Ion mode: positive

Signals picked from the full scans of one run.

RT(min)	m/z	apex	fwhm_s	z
8.83	142.963	7.1e0	4	-
8.84	169.981	1.5e1	7	-
8.85	115.964	2.3e1	11	-
8.85	467.269	2.7e1	5	-
8.85	117.957	9.1e0	5	-
8.86	115.969	2.6e1	8	-
8.86	102.091	1.1e1	3	-
8.87	149.954	5.7e0	4	-
8.88	154.994	2.3e1	5	-
8.88	159.966	1.4e1	6	-
8.89	165.980	8.1e0	4	-
8.89	334.236	7.1e0	4	-
8.90	275.205	1.6e1	3	-
8.90	101.072	9.1e0	3	-
8.93	186.958	5.2e1	8	-
8.96	169.978	1.6e1	6	-
8.96	275.198	1.1e1	4	-
8.98	130.006	1.9e1	6	-
8.98	156.973	1.4e1	5	-
8.98	114.965	8.1e0	5	-
9.00	141.960	5.0e1	20	-
9.00	143.960	1.6e1	10	-
9.03	171.985	1.2e1	3	-
9.04	182.982	1.7e1	5	-
9.04	137.987	1.1e1	7	-
9.04	297.259	1.0e1	4	-
9.07	130.009	1.9e1	14	-
9.07	450.257	6.1e0	5	-
9.07	186.958	4.2e1	5	-
9.08	486.097	2.2e1	8	-
9.09	143.966	1.3e1	5	-
9.10	102.092	9.1e0	6	-
9.10	106.071	7.1e0	6	-
9.11	419.223	3.4e1	7	-
9.11	425.137	2.7e1	4	-
9.11	153.986	1.0e1	8	-
9.12	281.099	2.3e1	5	-
9.12	171.994	1.6e1	5	-
9.12	449.259	1.5e1	4	-
9.12	474.250	4.6e1	11	-
9.12	267.124	4.1e1	4	-
9.12	404.206	3.9e1	10	-
9.13	182.975	1.6e1	7	-
9.13	124.959	6.1e0	6	-
9.15	466.222	2.9e1	3	-
9.15	158.001	2.6e1	13	-
9.16	267.120	4.1e1	4	-
9.17	113.016	1.0e1	8	-
9.18	121.066	5.3e1	10	1
9.18	141.958	5.2e1	13	-
9.18	417.231	1.1e1	4	-
9.18	410.166	2.3e1	5	-
9.18	112.514	7.1e0	5	-
9.21	467.263	2.0e1	3	-
9.22	288.286	1.4e1	3	-
9.23	400.202	6.1e0	4	-
9.23	139.020	7.1e0	4	-
9.24	313.273	7.0e0	5	-
9.24	116.970	6.9e0	3	-
9.25	538.202	6.1e0	3	-
9.26	241.886	2.3e1	15	-
9.28	102.011	1.2e1	5	-
9.29	158.004	2.7e1	4	-
9.29	143.041	8.6e0	5	-
9.30	337.268	1.3e1	5	-
9.31	130.968	5.1e1	12	-
9.31	113.017	9.1e0	4	-
9.31	100.010	7.1e0	8	-
9.32	111.519	1.8e1	29	-
9.33	112.517	1.2e1	7	-
9.34	139.987	2.3e1	5	-
9.34	154.989	2.3e1	6	-
9.34	115.963	1.4e1	7	-
9.34	110.521	7.1e0	2	-
9.35	153.987	7.1e0	5	-
9.37	179.100	6.1e0	3	-
9.38	141.962	5.0e1	7	-
9.38	111.982	2.5e1	17	-
9.38	113.013	1.1e1	6	-
9.39	186.957	4.3e1	10	-
9.41	115.966	2.1e1	8	-
9.41	117.961	1.6e1	4	-
9.42	139.992	2.3e1	6	-
9.42	114.970	1.2e1	12	-
9.43	258.890	1.1e1	5	-
9.44	128.951	5.2e1	20	-
9.44	153.987	8.1e0	4	-
9.45	158.004	2.8e1	6	-
9.45	100.007	9.1e0	3	-
9.45	130.007	1.7e1	5	-
9.46	169.984	1.4e1	4	-
9.48	113.013	1.1e1	3	-
9.48	337.282	9.1e0	5	-
9.48	182.955	7.1e0	4	-
9.48	223.988	6.7e0	3	-
9.49	182.982	1.8e1	11	-
9.50	102.089	9.1e0	5	-
9.50	112.953	1.2e1	9	-
9.50	137.982	7.1e0	3	-
9.51	139.990	2.1e1	3	-
